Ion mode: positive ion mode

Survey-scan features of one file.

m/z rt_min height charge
269.647 6.31 2.4e4 -
289.177 6.31 2.1e4 -
517.312 6.31 1.9e4 2
258.643 6.31 1.7e4 -
992.241 6.31 1.3e4 -
599.690 6.31 1.3e4 -
342.336 6.31 1.1e4 1
268.318 6.31 1.0e4 -
500.982 6.31 8.9e3 -
796.969 6.31 8.2e3 -
507.552 6.31 7.5e3 -
730.403 6.31 7.1e3 2
270.144 6.31 6.9e3 -
140.542 6.31 6.8e3 -
159.946 6.31 6.7e3 -
148.532 6.31 6.7e3 -
992.395 6.31 6.2e3 -
478.554 6.31 5.7e3 -
296.055 6.31 5.4e3 -
681.418 6.31 5.4e3 3
625.394 6.32 6.2e4 1
526.300 6.32 6.2e4 2
515.545 6.32 6.0e4 -
184.073 6.32 5.9e4 1
754.987 6.32 5.5e4 2
356.529 6.32 5.3e4 3
524.299 6.32 4.7e4 2
267.943 6.32 4.0e4 -
259.658 6.32 3.1e4 2
502.109 6.32 2.8e4 -
499.471 6.32 2.3e4 -
499.581 6.32 2.3e4 -
525.298 6.32 2.0e4 2
269.160 6.32 1.7e4 -
763.258 6.32 1.6e4 2
351.200 6.32 1.6e4 3
374.190 6.32 1.4e4 2
297.147 6.32 1.3e4 2
522.796 6.32 1.3e4 1
771.964 6.32 1.3e4 2
521.638 6.32 1.2e4 3
565.783 6.32 1.2e4 -
516.047 6.32 1.1e4 -
277.665 6.32 1.1e4 -
543.276 6.32 8.6e3 2
926.514 6.32 7.7e3 1
557.289 6.32 7.2e3 -
291.616 6.32 6.9e3 2
268.824 6.32 6.5e3 -
564.772 6.32 5.5e3 -
444.367 6.32 2.9e4 -
177.957 6.32 1.7e4 -
502.284 6.32 1.5e4 -
534.789 6.32 1.2e4 1
997.673 6.32 8.5e3 1
603.412 6.32 8.0e3 -
641.364 6.32 6.9e3 -
136.931 6.32 5.5e3 -
564.315 6.33 2.3e4 1
518.732 6.33 1.8e4 -
775.985 6.33 1.6e4 2
557.797 6.33 1.4e4 2
566.301 6.33 7.9e3 -
595.259 6.33 7.8e3 1
336.220 6.33 6.9e3 -
298.145 6.33 6.5e3 -
597.282 6.33 4.0e4 1
765.979 6.33 3.5e4 2
797.474 6.33 1.4e4 2
805.464 6.33 1.2e4 2
602.276 6.33 7.9e3 -
788.983 6.33 7.3e3 2
566.292 6.33 6.8e3 -
768.001 6.33 5.7e3 2
309.624 6.34 4.9e4 2
559.383 6.34 1.2e4 -
277.669 6.34 1.1e4 2
318.117 6.34 8.2e3 -
529.316 6.34 5.5e3 -
528.320 6.34 4.5e4 2
301.635 6.34 1.7e4 2
318.613 6.34 8.7e3 -
586.304 6.34 6.7e3 1
604.439 6.34 5.9e3 -
299.171 6.34 5.3e3 -
522.589 6.35 2.4e4 -
603.295 6.35 1.9e4 -
424.340 6.35 9.9e3 1
570.354 6.35 6.2e3 1
604.432 6.35 6.1e3 -
435.307 6.35 5.6e3 2
606.307 6.35 1.5e4 1
560.412 6.35 1.1e4 -
272.666 6.35 1.0e4 -
553.311 6.35 7.4e3 -
555.291 6.35 6.7e3 1
322.631 6.35 6.5e3 -
400.546 6.36 6.0e4 1
532.618 6.36 8.9e3 -
365.133 6.36 6.9e3 -
332.332 6.36 6.1e4 1
399.250 6.36 2.8e4 -
400.702 6.36 1.4e4 -
471.330 6.37 3.0e4 -
422.322 6.37 1.7e4 1
516.387 6.37 1.7e4 -
488.583 6.37 6.9e3 -
421.233 6.37 5.1e4 -
472.361 6.37 2.9e4 1
509.286 6.37 7.3e3 1
427.306 6.38 3.7e4 -
383.278 6.38 2.9e4 -
214.917 6.38 2.3e4 -
465.258 6.38 6.2e3 1
255.942 6.38 6.1e3 -
405.462 6.38 5.5e3 -
428.335 6.38 2.5e4 1
142.976 6.38 1.9e4 -
384.306 6.38 1.2e4 1
271.154 6.38 1.1e4 -
356.279 6.38 6.4e3 -
142.978 6.39 1.9e4 -
531.268 6.39 8.6e3 1
317.209 6.39 2.0e4 1
473.265 6.39 1.6e4 1
143.996 6.39 1.1e4 -
547.237 6.39 9.6e3 -
167.011 6.39 8.1e3 -
255.945 6.39 6.1e3 -
97.991 6.40 2.3e4 -
84.960 6.40 2.0e4 -
303.231 6.40 1.6e4 1
337.273 6.40 1.4e4 1
277.216 6.40 1.2e4 1
110.008 6.40 1.1e4 -
507.298 6.40 9.7e3 2
123.040 6.40 9.5e3 -
61.008 6.40 6.1e3 -
156.040 6.40 5.6e3 -
279.096 6.42 1.1e4 -
725.553 6.42 6.9e3 1
782.565 6.43 2.0e4 1
470.384 6.43 1.6e4 -
284.330 6.43 1.5e4 1
581.251 6.43 7.0e3 -
586.238 6.43 5.8e3 -
278.604 6.43 1.2e4 -
301.610 6.43 1.0e4 2
268.633 6.43 9.5e3 -
538.222 6.43 5.8e3 -
260.133 6.44 5.0e4 -
251.642 6.44 2.9e4 1
457.202 6.44 2.4e4 -
498.232 6.44 2.4e4 -
629.315 6.44 2.0e4 1
536.228 6.44 1.2e4 -
518.760 6.44 1.2e4 -
481.930 6.44 1.1e4 -
510.270 6.44 7.7e3 2
502.521 6.44 7.0e3 -
480.706 6.44 6.7e4 1
499.787 6.44 4.9e4 -
480.817 6.44 4.6e4 1
459.246 6.44 2.8e4 -
959.605 6.44 1.6e4 1
778.932 6.44 8.1e3 2
981.575 6.44 7.7e3 -
419.255 6.44 6.3e3 -
544.576 6.45 6.4e4 1
997.557 6.45 4.6e4 1
308.294 6.45 2.2e4 1
539.278 6.45 1.5e4 2
531.287 6.45 8.4e3 -
508.757 6.45 6.3e3 -
512.317 6.45 1.9e4 2
322.631 6.45 1.8e4 2
372.346 6.45 7.7e3 1
331.123 6.45 5.4e3 -
426.566 6.46 5.3e4 -
757.922 6.46 1.2e4 2
426.731 6.46 8.9e3 -
427.575 6.46 5.4e3 -
955.544 6.46 4.0e4 1
289.651 6.46 2.0e4 -
607.311 6.46 1.9e4 -
497.253 6.46 1.6e4 2
623.297 6.46 1.4e4 -
533.344 6.46 1.2e4 1
917.595 6.46 1.2e4 1
486.268 6.46 1.1e4 -
470.286 6.46 1.0e4 2
939.563 6.46 6.1e3 1
526.887 6.47 1.2e4 -
271.650 6.47 7.9e3 -
939.573 6.47 6.0e3 -
524.025 6.47 6.7e4 -
625.455 6.47 3.6e4 1
524.157 6.47 2.8e4 -
717.941 6.47 2.5e4 2
998.585 6.47 2.5e4 1
184.072 6.47 2.1e4 -
801.999 6.47 1.6e4 2
533.842 6.47 1.4e4 2
282.652 6.47 1.1e4 -
770.960 6.47 9.9e3 2
552.318 6.47 8.8e3 2
373.872 6.47 8.8e3 3
981.615 6.47 8.4e3 1
759.970 6.47 8.1e3 1
280.959 6.47 7.4e3 -
550.314 6.47 7.3e3 2
314.642 6.47 7.2e3 2
290.639 6.47 7.0e3 2
998.082 6.47 6.1e3 -
272.666 6.48 6.2e4 2
491.311 6.48 3.4e4 2
420.286 6.48 3.1e4 1
284.296 6.48 2.6e4 1
474.228 6.48 1.9e4 -
875.586 6.48 1.8e4 1
508.285 6.48 1.3e4 2
477.777 6.48 9.8e3 -
528.361 6.48 9.8e3 -
590.330 6.48 9.3e3 1
981.605 6.48 9.0e3 1
395.254 6.48 7.7e3 -
509.285 6.48 6.5e3 2
499.529 6.48 5.7e3 -
485.264 6.48 5.0e4 -
913.531 6.48 3.6e4 1
439.795 6.48 3.5e4 -
417.236 6.48 2.4e4 1
439.896 6.48 2.0e4 -
364.263 6.48 1.6e4 1
239.636 6.48 1.4e4 -
736.913 6.48 1.4e4 2
510.289 6.48 1.3e4 2
251.149 6.48 1.2e4 -
518.774 6.48 1.2e4 -
230.638 6.48 1.1e4 1
476.747 6.48 9.1e3 -
460.500 6.48 6.9e3 -
728.933 6.48 6.9e3 2
897.556 6.48 6.6e3 1
870.490 6.48 6.5e3 -
290.152 6.48 6.4e3 -
562.313 6.48 6.1e3 1
456.220 6.49 3.0e4 -
260.658 6.49 2.8e4 2
257.598 6.49 9.7e3 -
494.222 6.49 9.4e3 1
451.211 6.49 7.8e3 -
449.784 6.49 7.7e3 -
435.227 6.49 6.2e3 -
323.132 6.49 5.8e3 -
694.887 6.49 5.5e3 2
506.277 6.49 1.1e4 2
247.630 6.49 8.0e3 -
644.261 6.49 5.4e3 -
530.322 6.50 9.7e3 1
198.941 6.51 1.3e4 -
101.949 6.51 9.0e3 -
231.909 6.51 8.4e3 -
151.034 6.51 8.0e3 -
564.293 6.52 6.4e3 -
572.373 6.52 6.0e4 1
594.353 6.52 2.3e4 1
548.371 6.52 1.0e4 1
533.387 6.52 1.0e4 -
625.391 6.52 6.2e3 -
444.331 6.53 1.8e4 1
305.661 6.53 9.7e3 2
300.991 6.53 8.5e3 -
518.257 6.53 3.1e4 1
480.534 6.53 2.8e4 -
363.318 6.53 6.3e3 -
414.356 6.54 1.8e4 1
406.274 6.55 2.1e4 -
399.176 6.55 8.9e3 -
301.139 6.55 5.6e3 -
468.308 6.56 2.2e4 1
81.520 6.56 1.9e4 -
305.249 6.56 6.5e3 -
411.094 6.56 1.1e4 -
342.336 6.57 1.7e4 1
621.296 6.57 5.4e3 1
452.374 6.57 2.9e4 1
274.656 6.57 1.5e4 2
255.944 6.58 5.9e3 -
326.377 6.58 7.8e3 1
512.306 6.60 7.9e3 2
292.300 6.62 2.2e4 -
440.407 6.62 1.3e4 -
270.609 6.62 1.3e4 -
725.554 6.62 1.2e4 1
565.256 6.62 9.0e3 1
465.714 6.62 8.4e3 -
520.234 6.62 8.0e3 1
501.232 6.62 5.5e3 -
464.703 6.62 4.3e4 -
464.814 6.62 2.7e4 -
483.288 6.62 2.7e4 2
414.357 6.62 2.6e4 -
243.644 6.62 1.8e4 -
440.412 6.62 1.1e4 1
310.310 6.62 8.4e3 1
446.304 6.62 7.2e3 1
244.149 6.62 6.5e3 -
358.367 6.63 6.1e4 1
530.359 6.63 4.1e4 1
482.234 6.63 1.6e4 -
443.247 6.63 1.4e4 -
441.209 6.63 1.0e4 -
965.566 6.63 6.1e3 1
273.667 6.63 2.3e4 2
572.452 6.63 9.0e3 1
525.313 6.63 8.9e3 2
780.540 6.63 8.0e3 -
528.341 6.64 1.6e4 1
272.659 6.64 1.3e4 2
632.324 6.64 6.4e3 1
586.328 6.64 5.7e3 -
293.662 6.64 4.2e4 2
548.608 6.64 7.6e3 -
253.633 6.65 1.5e4 2
490.289 6.65 1.4e4 1
463.213 6.65 7.0e3 -
368.353 6.66 5.2e4 1
450.295 6.66 1.9e4 1
375.251 6.66 9.4e3 1
736.484 6.67 8.0e3 1
532.343 6.67 4.6e4 1
274.656 6.68 4.9e4 2
510.585 6.68 1.4e4 -
594.308 6.68 1.1e4 1
283.661 6.68 6.4e3 -
489.361 6.69 6.2e3 -
280.157 6.69 5.6e3 -
371.276 6.70 5.0e4 1
692.458 6.70 7.5e3 1
305.269 6.71 5.3e4 1
350.325 6.71 3.0e4 -
349.295 6.71 2.7e4 -
151.096 6.71 1.2e4 -
343.224 6.71 8.6e3 1
394.350 6.71 5.9e3 1
270.609 6.72 6.8e3 -
464.531 6.72 6.0e4 1
228.233 6.72 1.9e4 -
464.703 6.72 1.5e4 -
483.287 6.72 7.6e3 2
678.480 6.72 7.2e3 1
648.432 6.73 6.3e3 1
474.294 6.73 1.7e4 1
245.635 6.73 1.7e4 -
452.530 6.73 7.5e3 -
273.663 6.73 6.0e3 2
426.355 6.74 9.6e3 -
447.217 6.74 8.2e3 1
490.260 6.74 8.2e3 1
506.358 6.74 2.0e4 1
426.359 6.74 1.0e4 -
634.450 6.74 9.5e3 -
125.083 6.76 6.6e3 -
590.429 6.77 1.2e4 1
604.407 6.77 5.7e3 1
495.327 6.77 6.3e3 -
255.945 6.77 5.6e3 -
184.002 6.78 6.6e3 -
128.018 6.78 5.9e3 -
546.397 6.79 1.2e4 1
537.350 6.79 1.1e4 -
533.387 6.79 9.2e3 1
512.309 6.79 7.4e3 1
677.338 6.79 7.2e3 1
558.353 6.79 5.4e3 -
536.372 6.80 4.0e4 -
158.027 6.80 2.3e4 -
142.976 6.80 1.8e4 -
167.011 6.80 7.8e3 -
507.328 6.80 6.1e3 -
264.644 6.80 5.8e3 -
560.381 6.80 5.6e3 1
394.268 6.80 5.4e3 1
502.375 6.80 8.2e3 1
287.662 6.80 7.0e3 -
112.977 6.81 8.6e3 -
400.270 6.81 5.8e3 -
143.995 6.81 1.1e4 -
110.008 6.81 1.1e4 -
463.299 6.81 6.8e3 -
644.376 6.82 7.5e3 1
419.276 6.83 8.1e3 1
360.361 6.84 2.0e4 1
375.249 6.84 8.0e3 1
507.267 6.84 6.3e3 -
474.295 6.85 2.4e4 1
428.584 6.85 2.7e4 1
245.635 6.85 1.8e4 -
490.260 6.85 1.1e4 -
